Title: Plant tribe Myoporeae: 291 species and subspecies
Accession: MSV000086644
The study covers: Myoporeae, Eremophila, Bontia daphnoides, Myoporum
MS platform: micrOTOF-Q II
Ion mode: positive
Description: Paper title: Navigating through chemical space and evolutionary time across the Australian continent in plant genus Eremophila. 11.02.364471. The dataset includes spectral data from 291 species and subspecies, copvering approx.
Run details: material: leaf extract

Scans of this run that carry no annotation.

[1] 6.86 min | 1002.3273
++++, over 50%:
331.115
+++, 20 to 50%:
313.105 493.168
++, 5 to 20%:
131.052 165.054 183.063 295.106 314.111 332.117 333.111
+, up to 5%:
494.168 494.237 508.102

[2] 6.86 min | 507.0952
++++, over 50%:
331.080
+++, 20 to 50%:
131.049
++, 5 to 20%:
165.053 332.089 333.116
+, up to 5%:
163.040

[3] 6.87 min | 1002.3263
++++, over 50%:
331.117
+++, 20 to 50%:
313.105
++, 5 to 20%:
131.049 165.057 183.071 314.112 332.119 493.170 494.168 508.103
+, up to 5%:
507.115 510.210

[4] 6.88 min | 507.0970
++++, over 50%:
331.080
+++, 20 to 50%:
131.049
++, 5 to 20%:
165.057 332.084

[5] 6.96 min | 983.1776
++++, over 50%:
507.112
+++, 20 to 50%:
477.101 508.125
++, 5 to 20%:
478.102 509.194
+, up to 5%:
166.056

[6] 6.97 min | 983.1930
++++, over 50%:
477.106 507.111
+++, 20 to 50%:
478.107 508.114
++, 5 to 20%:
282.143 478.212 479.116 508.201 871.207 908.351

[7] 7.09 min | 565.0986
++++, over 50%:
317.065
+++, 20 to 50%:
318.072
++, 5 to 20%:
85.028 97.036 127.040 145.055 159.028 169.124 177.041 231.054 319.051
+, up to 5%:
87.004 230.142

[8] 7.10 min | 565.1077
++++, over 50%:
317.066
+++, 20 to 50%:
318.065
++, 5 to 20%:
69.034 105.019 109.028 127.038 145.052 147.027 159.025 184.076 201.009 283.150
+, up to 5%:
177.052 231.078 302.147 316.093 359.076

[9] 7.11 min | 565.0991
++++, over 50%:
317.066
++, 5 to 20%:
85.027 97.025 99.043 109.027 127.038 131.043 145.050 159.027 177.046 201.014 231.047 317.152 318.064 318.106 319.064
+, up to 5%:
359.073

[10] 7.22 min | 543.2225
++++, over 50%:
169.123 177.055
+++, 20 to 50%:
123.115 169.085 331.173
++, 5 to 20%:
81.072 97.032 123.081 127.045 151.074 151.112 170.122 175.038 178.058 187.131 195.063 295.146 345.173

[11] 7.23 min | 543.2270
++++, over 50%:
169.123 177.056
+++, 20 to 50%:
123.119 170.127 331.174
++, 5 to 20%:
81.072 141.131 149.056 151.074 151.112 169.085 175.041 178.058 313.169 327.152 332.176 345.169 489.269

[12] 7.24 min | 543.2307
++++, over 50%:
169.121 177.054
+++, 20 to 50%:
123.118 331.176
++, 5 to 20%:
81.069 124.123 127.035 149.055 151.072 151.114 170.125 175.034 178.063 195.068 313.162 327.154 332.177 489.206

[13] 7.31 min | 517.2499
++++, over 50%:
169.122
+++, 20 to 50%:
123.119 331.174
++, 5 to 20%:
107.087 109.028 109.062 124.117 127.043 133.059 137.077 151.073 151.118 170.088 170.125 313.163 332.172 481.253
+, up to 5%:
81.071

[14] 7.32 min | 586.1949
++++, over 50%:
163.039
++, 5 to 20%:
164.041 181.048 223.057 224.062
+, up to 5%:
131.050 135.044

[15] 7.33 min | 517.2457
++++, over 50%:
169.121
+++, 20 to 50%:
123.117 151.076 169.085 331.176
++, 5 to 20%:
81.069 95.086 123.086 151.112 161.062 170.090 170.125 187.137 213.109 295.156 313.161 332.175
+, up to 5%:
127.044

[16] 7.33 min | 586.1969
++++, over 50%:
163.039
+++, 20 to 50%:
223.059
++, 5 to 20%:
131.049 135.044 164.044 224.073 241.075
+, up to 5%:
331.188

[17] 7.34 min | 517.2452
++++, over 50%:
169.122
+++, 20 to 50%:
169.086 331.172
++, 5 to 20%:
81.070 95.086 109.065 123.081 123.117 151.080 151.111 167.078 170.129 295.151 313.166 319.198 332.175
+, up to 5%:
149.059 187.124

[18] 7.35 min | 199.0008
++++, over 50%:
77.039 79.054 107.049 118.040 125.015
+++, 20 to 50%:
89.037 98.999 105.044 127.009 135.043
++, 5 to 20%:
95.050 100.996 117.040 126.015 134.033 145.032 152.004 155.001

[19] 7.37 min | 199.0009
++++, over 50%:
77.039 79.054 107.050 118.041 125.015
+++, 20 to 50%:
89.039 127.011
++, 5 to 20%:
65.037 78.044 80.055 90.045 95.049 99.001 105.046 135.046 153.012 154.988 163.040

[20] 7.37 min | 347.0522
++++, over 50%:
131.049
+++, 20 to 50%:
163.038
++, 5 to 20%:
103.054 132.051 181.006

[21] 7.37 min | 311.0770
++++, over 50%:
131.049
++, 5 to 20%:
77.038 103.055 132.048 150.040 163.040
+, up to 5%:
121.060

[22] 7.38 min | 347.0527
++++, over 50%:
131.049
+++, 20 to 50%:
163.039
++, 5 to 20%:
103.054 132.053 181.004

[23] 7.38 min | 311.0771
++++, over 50%:
131.048
+++, 20 to 50%:
163.039
++, 5 to 20%:
81.031 103.056 132.055 150.034
+, up to 5%:
105.069

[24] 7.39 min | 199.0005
++++, over 50%:
77.039 79.054 107.048 118.041 125.015
+++, 20 to 50%:
89.039 127.010
++, 5 to 20%:
90.044 95.050 99.000 105.046 117.033 119.044 135.045 145.028 152.004 153.009 154.989

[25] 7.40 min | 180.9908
++++, over 50%:
118.042
+++, 20 to 50%:
89.039 125.016 127.010
++, 5 to 20%:
63.022 90.046 98.999 119.041 146.036 152.001 153.998
+, up to 5%:
81.050 91.989 100.997 107.047

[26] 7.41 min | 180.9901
++++, over 50%:
118.042 125.016
+++, 20 to 50%:
89.038 152.003
++, 5 to 20%:
63.028 90.045 99.000 119.043 127.016 153.009 154.006

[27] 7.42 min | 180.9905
++++, over 50%:
118.042 125.015
+++, 20 to 50%:
89.039
++, 5 to 20%:
90.047 98.997 119.046 127.012 146.031 152.001 153.013
+, up to 5%:
91.056

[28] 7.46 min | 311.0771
++++, over 50%:
131.051
++, 5 to 20%:
85.029 103.056 107.049 132.051 163.039

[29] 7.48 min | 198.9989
++++, over 50%:
77.038 79.054 107.049 118.042 125.014
+++, 20 to 50%:
89.038 127.013 135.044
++, 5 to 20%:
80.058 90.044 91.056 95.048 99.003 105.044 108.053 126.019 145.027 153.010

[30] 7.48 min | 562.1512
++++, over 50%:
199.015
+++, 20 to 50%:
201.012
++, 5 to 20%:
107.049 131.050 135.042 163.039 200.020 217.026

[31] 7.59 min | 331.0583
++++, over 50%:
131.048
+++, 20 to 50%:
103.052
++, 5 to 20%:
81.071 132.050 133.105 149.092 161.096
+, up to 5%:
93.067 105.048 119.085 121.063 144.960 269.167 286.128

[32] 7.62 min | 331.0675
++++, over 50%:
131.049
+++, 20 to 50%:
103.054
++, 5 to 20%:
81.067 91.055 93.073 95.087 105.067 107.101 121.101 123.100 132.051 135.123 147.132 155.084 164.998 175.128 187.068 197.136

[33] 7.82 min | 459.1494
++++, over 50%:
103.054 121.065 131.049 149.059
+++, 20 to 50%:
93.070
++, 5 to 20%:
79.054 91.054 122.068 132.053 150.062

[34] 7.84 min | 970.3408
++++, over 50%:
297.111 459.164
+++, 20 to 50%:
279.102 460.172 494.193
++, 5 to 20%:
131.051 149.057 280.105 298.120 461.159 495.200

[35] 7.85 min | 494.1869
++++, over 50%:
121.064 131.050 149.059
+++, 20 to 50%:
103.054 279.099
++, 5 to 20%:
79.051 93.070 132.051 150.066 280.107
+, up to 5%:
77.039 122.069 297.108

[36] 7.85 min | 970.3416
++++, over 50%:
297.110 459.165
+++, 20 to 50%:
298.112 460.169 494.198
++, 5 to 20%:
131.047 149.060 279.097 461.182 495.201

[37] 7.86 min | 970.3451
++++, over 50%:
297.111 459.162
+++, 20 to 50%:
279.100 460.166
++, 5 to 20%:
149.059 298.116 461.173 494.200 495.204
+, up to 5%:
280.099 441.146

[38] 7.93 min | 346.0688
++++, over 50%:
131.049 162.055
+++, 20 to 50%:
149.047 310.108
++, 5 to 20%:
103.054 162.123 180.025 185.130 311.111
+, up to 5%:
132.052 135.086 146.116 150.056 154.011 181.023 181.071

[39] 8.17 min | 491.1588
++++, over 50%:
149.060 167.071
++, 5 to 20%:
85.028 93.071 110.037 121.065 131.051 145.049 150.070
+, up to 5%:
168.075

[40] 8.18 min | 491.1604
++++, over 50%:
149.059 167.069
++, 5 to 20%:
85.031 93.070 121.065 127.040 145.049 150.069 168.073

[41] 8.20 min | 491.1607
++++, over 50%:
149.060 167.071
++, 5 to 20%:
85.028 93.071 121.066 127.039 145.049 168.075
+, up to 5%:
81.031 150.066

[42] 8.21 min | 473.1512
++++, over 50%:
149.059 167.072
+++, 20 to 50%:
85.028 121.064 127.040 147.044 150.063 151.072 169.084
++, 5 to 20%:
69.033 93.070 97.029 99.044 109.027 133.063 145.047 168.072 293.089

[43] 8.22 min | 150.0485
++++, over 50%:
77.038 103.054
+++, 20 to 50%:
91.053 131.049
++, 5 to 20%:
78.043 79.053 81.032 93.071 95.048 102.045 104.058 105.043 107.048 121.064 123.079 134.037
+, up to 5%:
108.058

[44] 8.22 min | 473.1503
++++, over 50%:
149.059 167.070
+++, 20 to 50%:
85.027 121.065 127.039 151.074 169.084
++, 5 to 20%:
69.036 81.031 93.070 97.027 99.044 123.082 131.050 133.064 145.053 147.042 150.061

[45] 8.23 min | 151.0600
++++, over 50%:
77.038 91.054 103.054 107.050 123.081
+++, 20 to 50%:
79.053 104.057 108.057 131.051
++, 5 to 20%:
67.055 78.041 93.071 95.049 102.055 105.067 121.066 132.051 134.034

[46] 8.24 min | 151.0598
++++, over 50%:
77.039 91.054 103.054 107.048 123.080
+++, 20 to 50%:
78.046 79.054 108.057 131.051
++, 5 to 20%:
67.055 81.035 92.056 95.089 104.056 105.044 105.068 121.067 134.035

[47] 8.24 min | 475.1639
++++, over 50%:
149.059 151.075 167.069 169.086
+++, 20 to 50%:
105.067 123.081 127.039 133.064 145.052
++, 5 to 20%:
85.030 97.026 99.044 121.065 131.048 147.052 152.079 168.073 295.116

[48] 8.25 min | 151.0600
++++, over 50%:
77.039 91.054 103.053 107.049 108.056 123.081
+++, 20 to 50%:
78.041 79.053 93.070 121.065
++, 5 to 20%:
67.054 92.060 95.049 95.081 104.057 105.071 122.069 131.048

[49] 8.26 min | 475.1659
++++, over 50%:
151.075 169.085
+++, 20 to 50%:
85.028 123.080 127.039 133.065 149.059 167.071
++, 5 to 20%:
69.032 81.034 95.087 107.086 109.028 121.065 145.047 150.062 277.100 295.119

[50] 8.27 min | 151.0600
++++, over 50%:
77.038 91.054 107.049 108.056 123.081
+++, 20 to 50%:
67.054 93.070 103.054 121.067
++, 5 to 20%:
78.043 79.055 80.061 104.056 105.043 122.070 124.083 131.051 132.052

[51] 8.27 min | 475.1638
++++, over 50%:
151.075 169.085
+++, 20 to 50%:
85.026 123.080 127.039 133.063 149.060 167.070
++, 5 to 20%:
69.034 93.068 97.028 99.044 121.067 145.051 147.042 147.077 150.058 170.091

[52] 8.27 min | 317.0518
++++, over 50%:
79.053 93.070 105.071 107.086 119.085 121.101 133.100 145.102 147.118 302.040
+++, 20 to 50%:
81.071 95.087 131.086 135.117 143.085 157.098 159.082 199.147

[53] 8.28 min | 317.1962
++++, over 50%:
302.040
+++, 20 to 50%:
79.053 93.071 105.070 107.084 119.088 121.099 133.100 145.100 147.117 157.098 159.114 197.131 213.165
++, 5 to 20%:
81.070 95.085 143.084 303.046

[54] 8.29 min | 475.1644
++++, over 50%:
151.075 169.087
+++, 20 to 50%:
127.040 133.065 149.058 167.070
++, 5 to 20%:
69.031 85.027 97.027 99.047 107.050 109.068 123.077 131.048 145.053 150.067 163.053 295.117

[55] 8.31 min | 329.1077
++++, over 50%:
93.069 121.066 149.059 167.071
+++, 20 to 50%:
85.027
++, 5 to 20%:
69.032 77.036 91.054 99.044 107.053 111.077 122.071 150.060 168.075
+, up to 5%:
81.032 85.071 127.077 169.080

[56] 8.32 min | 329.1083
++++, over 50%:
121.065 167.070
+++, 20 to 50%:
93.070 149.059
++, 5 to 20%:
69.034 85.027 91.052 95.084 168.071
+, up to 5%:
81.033 139.075

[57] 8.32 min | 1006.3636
++++, over 50%:
167.070 329.123
++, 5 to 20%:
297.108 330.126 495.183 512.212 513.214
+, up to 5%:
168.073

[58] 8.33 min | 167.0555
++++, over 50%:
77.038 91.054 93.070
++, 5 to 20%:
65.038 78.042 79.054 81.033 92.059 94.072 95.048 103.055 105.044 121.065 131.049

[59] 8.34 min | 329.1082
++++, over 50%:
121.064 149.059 167.070
+++, 20 to 50%:
93.070
++, 5 to 20%:
69.032 77.038 85.029 91.055 122.068 150.062 168.075
+, up to 5%:
81.031 94.073

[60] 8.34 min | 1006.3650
++++, over 50%:
167.069 329.122
++, 5 to 20%:
168.074 297.110 330.125 495.189 512.211
+, up to 5%:
149.060

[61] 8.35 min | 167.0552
++++, over 50%:
77.038 91.054 93.070
++, 5 to 20%:
78.042 79.054 81.034 92.057 95.014 95.048 103.053 105.046 121.063
+, up to 5%:
67.054 94.073 149.059

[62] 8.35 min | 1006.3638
++++, over 50%:
167.071 329.123
++, 5 to 20%:
297.113 330.127 495.183 512.210
+, up to 5%:
168.073

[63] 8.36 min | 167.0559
++++, over 50%:
77.038 91.054
+++, 20 to 50%:
93.070
++, 5 to 20%:
65.038 78.044 79.056 81.033 92.057 95.049 103.053 105.045 121.065
+, up to 5%:
94.072

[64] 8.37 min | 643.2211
++++, over 50%:
149.060 167.071
++, 5 to 20%:
121.069 150.062 168.074 311.110
+, up to 5%:
131.047

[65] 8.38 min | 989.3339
++++, over 50%:
167.071 329.123
+++, 20 to 50%:
149.061
++, 5 to 20%:
150.065 168.073 297.108 311.104 330.130 333.134 491.171
+, up to 5%:
331.148

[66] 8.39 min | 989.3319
++++, over 50%:
167.071 329.123
+++, 20 to 50%:
149.060 330.124
++, 5 to 20%:
150.060 168.074 297.108 311.113 491.163 643.235

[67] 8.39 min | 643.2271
++++, over 50%:
149.059 167.069
++, 5 to 20%:
121.066 150.068 151.068 168.080 311.109
+, up to 5%:
93.072 131.049

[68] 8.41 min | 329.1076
++++, over 50%:
93.070 121.064 149.061 167.071
++, 5 to 20%:
69.032 77.039 79.052 81.034 85.028 91.052 122.067 139.074 150.063 168.078

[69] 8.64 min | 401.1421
++++, over 50%:
137.059
++, 5 to 20%:
138.064 162.155 173.128 181.081 195.064 249.088 249.123 371.147
+, up to 5%:
143.061 171.127 313.230

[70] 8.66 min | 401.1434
++++, over 50%:
137.059
+++, 20 to 50%:
195.064
++, 5 to 20%:
107.079 138.056 145.112 175.078 196.074 205.079 219.100 235.157 249.107 303.201 371.155 372.153
+, up to 5%:
139.073

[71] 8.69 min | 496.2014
++++, over 50%:
151.075
+++, 20 to 50%:
123.082 133.066
++, 5 to 20%:
95.086 105.071 134.068 149.059 152.080 169.084 169.117
+, up to 5%:
131.051

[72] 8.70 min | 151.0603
++++, over 50%:
107.047 108.056 123.081
+++, 20 to 50%:
79.054
++, 5 to 20%:
67.055 68.995 77.039 80.023 80.059 81.069 91.053 93.069 103.055 105.070 109.059 121.076 122.070 124.083

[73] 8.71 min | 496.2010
++++, over 50%:
151.076
+++, 20 to 50%:
133.067
++, 5 to 20%:
105.070 123.080 149.062 152.078
+, up to 5%:
95.083 169.084

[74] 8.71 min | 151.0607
++++, over 50%:
107.048 108.056 123.081
+++, 20 to 50%:
79.053
++, 5 to 20%:
67.052 77.038 80.058 81.034 91.054 93.071 95.088 105.045 105.071 109.057 121.066 122.073 124.083
+, up to 5%:
103.055
